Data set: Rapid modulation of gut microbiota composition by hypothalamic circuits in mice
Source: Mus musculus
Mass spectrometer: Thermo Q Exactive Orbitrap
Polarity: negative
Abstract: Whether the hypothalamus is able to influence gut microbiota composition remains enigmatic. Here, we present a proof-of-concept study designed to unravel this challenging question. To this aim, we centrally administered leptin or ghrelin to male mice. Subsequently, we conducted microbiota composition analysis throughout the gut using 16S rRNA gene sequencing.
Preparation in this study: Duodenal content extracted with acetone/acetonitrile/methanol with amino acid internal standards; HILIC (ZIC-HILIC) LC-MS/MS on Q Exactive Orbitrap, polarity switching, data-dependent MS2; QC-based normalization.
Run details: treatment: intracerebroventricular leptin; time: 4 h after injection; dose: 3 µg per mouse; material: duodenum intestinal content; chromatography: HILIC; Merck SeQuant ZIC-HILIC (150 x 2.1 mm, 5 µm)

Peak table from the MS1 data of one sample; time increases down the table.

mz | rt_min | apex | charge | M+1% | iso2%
450.2859 | 29.13 | 3.4e4 | - | - | -
90.9812 | 29.18 | 2.1e5 | - | - | -
91.0286 | 29.18 | 1.4e5 | - | - | -
150.9926 | 29.18 | 4.9e4 | - | - | -
228.9008 | 29.24 | 4.0e4 | - | - | -
173.0939 | 29.24 | 2.8e4 | - | - | -
297.1133 | 29.24 | 2.6e4 | - | - | -
146.9622 | 29.29 | 7.4e4 | - | - | -
112.9829 | 29.29 | 4.5e4 | - | - | -
119.0362 | 29.29 | 3.1e4 | - | - | -
349.8583 | 29.29 | 2.8e4 | - | - | -
181.0149 | 29.29 | 2.4e4 | - | - | -
182.9819 | 29.34 | 4.0e5 | - | - | -
172.9424 | 29.34 | 3.7e4 | - | - | -
101.0255 | 29.34 | 3.2e4 | - | - | -
172.9587 | 29.34 | 2.9e4 | - | - | -
143.0361 | 29.34 | 2.8e4 | - | - | -
194.9896 | 29.34 | 2.6e4 | - | - | -
68.9958 | 29.40 | 9.0e5 | - | - | -
132.8691 | 29.40 | 6.3e5 | - | - | -
156.0063 | 29.40 | 9.2e4 | - | - | -
147.9714 | 29.40 | 4.4e4 | - | - | -
144.0314 | 29.40 | 4.0e4 | - | - | -
183.0094 | 29.40 | 3.2e4 | - | - | -
400.2791 | 29.40 | 2.5e4 | - | - | -
91.0194 | 29.45 | 4.1e4 | - | - | -
191.1083 | 29.45 | 3.0e4 | - | - | -
151.0412 | 29.45 | 3.0e4 | - | - | -
295.8200 | 29.45 | 2.9e4 | - | - | -
151.0160 | 29.45 | 2.6e4 | - | - | -
158.9919 | 29.45 | 2.4e4 | - | - | -
63.9926 | 29.56 | 1.2e5 | - | - | -
181.9006 | 29.56 | 4.0e4 | - | - | -
255.0290 | 29.56 | 3.6e4 | - | - | -
101.9820 | 29.61 | 3.9e4 | - | - | -
127.0526 | 29.61 | 3.8e4 | - | - | -
172.0988 | 29.61 | 3.3e4 | - | - | -
224.0414 | 29.61 | 2.4e4 | - | - | -
177.9140 | 29.66 | 3.5e4 | - | - | -
271.2278 | 29.66 | 2.7e4 | - | - | -
127.0050 | 29.66 | 2.6e4 | - | - | -
173.0471 | 29.66 | 2.6e4 | - | - | -
121.9526 | 29.66 | 2.5e4 | - | - | -
68.9958 | 29.72 | 9.0e5 | - | - | -
132.9931 | 29.72 | 7.4e5 | - | - | -
182.9827 | 29.72 | 3.6e5 | - | - | -
61.9864 | 29.72 | 7.2e4 | - | - | -
235.8646 | 29.72 | 7.1e4 | - | - | -
137.0003 | 29.72 | 4.1e4 | - | - | -
92.0107 | 29.72 | 3.9e4 | - | - | -
121.0420 | 29.72 | 3.3e4 | - | - | -
144.0466 | 29.72 | 3.0e4 | - | - | -
115.0413 | 29.72 | 2.7e4 | - | - | -
124.0085 | 29.72 | 2.6e4 | - | - | -
336.8161 | 29.72 | 2.5e4 | - | - | -
222.9030 | 29.77 | 3.2e4 | - | - | -
154.9294 | 29.77 | 2.7e4 | - | - | -
142.9251 | 29.77 | 2.7e4 | - | - | -
273.0756 | 29.77 | 2.5e4 | - | - | -
91.0279 | 29.82 | 1.7e5 | - | - | -
161.0113 | 29.82 | 3.4e4 | - | - | -
112.8974 | 29.82 | 3.0e4 | - | - | -
82.9724 | 29.88 | 4.4e5 | - | - | -
182.9980 | 29.88 | 3.5e5 | - | - | -
227.1293 | 29.88 | 5.4e4 | - | - | -
229.9375 | 29.88 | 3.8e4 | - | - | -
215.0331 | 29.88 | 3.1e4 | - | - | -
514.2840 | 29.88 | 2.5e4 | - | - | -
81.9786 | 29.88 | 2.5e4 | - | - | -
83.0255 | 29.93 | 4.1e5 | - | - | -
182.9821 | 29.93 | 4.0e5 | - | - | -
228.9852 | 29.93 | 2.2e5 | - | - | -
215.0927 | 29.93 | 4.6e4 | - | - | -
207.0671 | 29.93 | 4.1e4 | - | - | -
90.9868 | 29.93 | 3.9e4 | - | - | -
197.0438 | 29.93 | 2.5e4 | - | - | -
229.0131 | 30.04 | 5.6e4 | - | - | -
193.0515 | 30.04 | 5.1e4 | - | - | -
91.0157 | 30.04 | 5.0e4 | - | - | -
208.9860 | 30.04 | 3.0e4 | - | - | -
164.9951 | 30.04 | 2.9e4 | - | - | -
61.9865 | 30.09 | 6.7e4 | - | - | -
134.9771 | 30.09 | 4.5e4 | - | - | -
182.9731 | 30.09 | 4.2e4 | - | - | -
137.0003 | 30.09 | 3.8e4 | - | - | -
188.0571 | 30.09 | 3.2e4 | - | - | -
127.0527 | 30.09 | 2.6e4 | - | - | -
167.0472 | 30.20 | 2.5e4 | - | - | -
68.9958 | 30.31 | 9.7e5 | - | - | -
182.9820 | 30.31 | 3.3e5 | - | - | -
183.0052 | 30.31 | 1.3e5 | - | - | -
255.0098 | 30.31 | 3.7e4 | - | - | -
208.8455 | 30.31 | 2.4e4 | - | - | -
122.0373 | 30.31 | 2.3e4 | - | - | -
128.9343 | 30.36 | 6.9e5 | 1 | 4 | -
200.9321 | 30.36 | 3.5e4 | - | - | -
241.1446 | 30.36 | 2.9e4 | - | - | -
165.0568 | 30.36 | 2.6e4 | - | - | -
121.9454 | 30.41 | 9.8e5 | - | - | -
132.9931 | 30.41 | 7.7e5 | 1 | 4 | -
